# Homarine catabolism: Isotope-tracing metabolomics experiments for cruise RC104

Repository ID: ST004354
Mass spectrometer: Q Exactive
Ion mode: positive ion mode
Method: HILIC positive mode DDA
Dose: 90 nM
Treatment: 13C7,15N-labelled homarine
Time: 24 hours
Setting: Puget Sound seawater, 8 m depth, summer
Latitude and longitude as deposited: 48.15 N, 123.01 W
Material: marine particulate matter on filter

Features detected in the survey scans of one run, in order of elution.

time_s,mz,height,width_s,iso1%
15,195.1225,8.2e3,9,-
23,195.1227,8.0e3,21,-
30,318.1120,7.2e3,50,-
32,95.0496,7.5e3,28,-
39,195.1227,8.8e3,13,-
53,195.1228,7.5e3,16,-
60,83.0559,1.2e4,12,-
70,195.1225,8.3e3,7,-
75,640.3175,8.4e3,24,-
75,400.8872,7.4e3,49,-
76,580.3362,1.1e4,16,-
76,165.0702,7.9e3,18,-
78,432.2378,3.7e4,33,-
78,442.3373,3.7e4,24,22
78,522.2943,3.6e4,19,26
78,461.2726,9.0e3,10,-
78,520.2784,8.0e3,10,-
79,462.2366,1.0e4,12,-
81,492.2834,8.7e3,9,-
81,596.3278,7.5e3,10,-
82,406.2950,2.4e4,17,-
82,243.1828,2.3e4,37,-
82,456.2234,2.0e4,14,-
82,404.1947,1.3e4,14,-
82,404.2793,1.0e4,16,-
82,318.2426,8.7e3,9,-
82,556.2962,6.8e3,10,-
84,434.2418,1.8e4,13,-
84,364.2843,1.7e4,18,-
84,277.1796,1.5e4,31,-
84,325.2154,1.1e4,16,-
84,396.2952,6.7e3,8,-
85,406.2104,4.4e4,13,-
85,338.2686,3.6e4,16,-
85,301.2160,3.6e4,18,-
85,354.2846,3.3e4,19,-
85,325.2369,2.9e4,27,-
85,312.2530,2.7e4,18,-
85,460.2689,2.4e4,19,-
85,376.2479,2.1e4,33,-
85,367.2688,2.1e4,31,-
85,415.2110,2.1e4,33,-
85,479.2995,2.0e4,13,-
85,422.2898,1.9e4,24,-
85,362.2686,1.8e4,24,-
85,331.2087,1.7e4,21,-
85,290.2111,1.4e4,10,-
85,341.2108,1.4e4,21,-
85,223.2055,1.2e4,14,-
85,257.1897,8.0e3,10,-
87,267.1953,4.3e4,21,-
87,310.2374,3.7e4,18,-
87,251.2003,2.6e4,27,-
87,370.2949,2.0e4,31,-
87,175.1117,1.5e4,28,-
87,464.2126,1.5e4,37,-
87,295.1902,1.2e4,25,-
87,587.3102,1.1e4,24,-
87,141.0698,1.0e4,14,-
87,440.3216,7.4e3,16,-
88,308.2218,4.5e4,16,-
88,265.1797,4.5e4,19,18
88,357.2031,3.4e4,22,-
88,117.0701,2.8e4,25,-
88,421.2575,2.7e4,11,-
88,356.2792,2.5e4,24,-
88,329.1720,2.1e4,22,-
88,296.2429,2.0e4,18,-
88,133.1012,1.8e4,32,-
88,255.1741,1.5e4,22,-
88,297.1846,1.5e4,25,-
88,321.2422,1.5e4,18,-
88,339.2527,1.5e4,25,-
88,398.1815,1.3e4,11,-
88,348.2165,1.2e4,22,-
88,161.1324,1.2e4,21,-
88,348.1686,1.2e4,8,-
88,322.2007,1.1e4,21,-
88,420.2741,1.0e4,12,-
88,311.1850,1.0e4,12,-
88,115.0544,1.0e4,17,-
88,173.1325,9.9e3,18,-
88,366.2636,9.5e3,15,-
88,303.1588,9.5e3,19,-
88,251.1640,9.1e3,12,-
88,323.1847,9.0e3,9,-
88,608.2912,8.1e3,6,-
88,436.2692,7.8e3,9,-
90,394.2586,4.5e4,27,-
90,249.1847,3.8e4,18,20
90,333.2058,3.8e4,28,24
90,287.1641,3.4e4,22,-
90,307.1902,3.1e4,27,-
90,223.0964,2.4e4,31,-
90,452.2489,2.4e4,34,-
90,177.0545,2.0e4,35,-
90,309.2058,1.8e4,31,-
90,259.1690,1.7e4,31,-
90,438.2848,1.5e4,24,-
90,267.1589,1.4e4,31,-
90,277.2161,1.4e4,18,-
90,390.2271,1.2e4,22,-
90,229.1587,1.2e4,11,-
90,217.1222,1.1e4,27,-
90,362.1959,1.0e4,13,-
90,433.2413,9.4e3,23,-
90,281.1898,8.8e3,15,-
90,187.1117,8.8e3,14,-
90,382.2949,8.6e3,9,-
90,294.2062,8.3e3,18,-
90,323.2215,8.1e3,15,-
91,328.2479,4.5e4,21,19
91,271.1690,4.1e4,27,-
91,586.3069,3.8e4,28,-
91,330.2636,3.6e4,22,-
91,366.2271,2.6e4,30,-
91,249.1482,1.9e4,30,-
91,95.0496,1.6e4,79,-
91,177.1273,1.3e4,31,-
91,424.3054,1.2e4,18,-
91,337.2370,1.2e4,21,-
91,332.2792,1.1e4,7,-
91,173.0960,1.1e4,14,-
91,315.1586,1.1e4,32,-
91,215.1429,9.9e3,18,-
91,358.2585,7.1e3,9,-
93,352.1962,3.9e4,30,-
93,245.1534,3.4e4,24,-
93,302.2323,3.2e4,19,-
93,95.0859,2.4e4,67,-
93,158.1539,2.4e4,28,-
93,305.1748,2.2e4,25,-
93,145.1011,1.8e4,28,-
93,239.1276,1.7e4,28,-
93,129.0699,1.6e4,28,-
93,159.1168,1.3e4,31,-
93,207.1379,1.2e4,24,-
93,191.1641,1.2e4,15,-
93,338.2322,9.9e3,18,-
93,171.1168,9.8e3,9,-
93,121.0650,9.2e3,14,-
93,294.2142,7.9e3,12,-
94,303.1436,4.5e4,27,-
94,300.2166,3.6e4,21,-
94,350.2322,3.1e4,25,-
94,119.0857,2.5e4,34,-
94,524.2702,2.4e4,36,-
94,366.1756,1.9e4,37,-
94,121.1013,1.6e4,45,-
94,307.2265,1.4e4,22,-
94,147.0803,1.4e4,46,-
94,147.1167,1.2e4,35,-
94,255.1589,1.2e4,12,-
94,157.1011,1.1e4,22,-
94,473.1991,1.1e4,12,-
94,151.1117,1.0e4,25,-
94,235.1691,1.0e4,9,-
96,354.2119,3.0e4,21,-
96,249.1694,2.7e4,19,-
96,131.0856,2.5e4,28,-
96,410.2533,2.4e4,32,-
96,468.2111,1.8e4,12,-
96,470.2595,1.6e4,27,-
96,373.1984,1.4e4,23,-
96,143.0855,1.3e4,16,-
96,420.2223,1.3e4,32,-
96,325.1254,1.2e4,25,-
96,356.2429,1.1e4,25,-
96,284.1854,1.1e4,38,-
96,336.2165,1.0e4,22,-
96,484.2691,8.8e3,19,-
96,334.2011,8.7e3,10,-
97,310.1857,3.5e4,21,-
97,338.2168,3.1e4,25,-
97,105.0702,2.6e4,31,-
97,173.0808,2.6e4,19,-
97,436.2175,2.4e4,28,-
97,290.1594,2.4e4,23,-
97,233.1535,2.1e4,21,-
97,163.0752,2.0e4,26,-
97,207.1590,2.0e4,17,-
97,231.1378,1.8e4,21,-
97,205.1223,1.7e4,22,-
97,382.2068,1.7e4,39,-
97,153.0909,1.7e4,51,-
97,149.0960,1.6e4,56,-
97,179.1065,1.4e4,40,-
97,271.1148,1.3e4,13,-
97,312.2166,1.3e4,25,-
97,354.2271,1.3e4,40,-
97,398.2744,1.2e4,13,-
97,478.2281,1.2e4,18,-
97,382.2586,1.2e4,18,-
97,398.2381,1.2e4,19,-
97,380.2065,1.1e4,19,-
97,406.2221,1.1e4,33,-
97,398.2533,1.1e4,15,-
97,189.1273,1.0e4,21,-
97,201.1274,1.0e4,19,-
97,209.1536,9.8e3,37,-
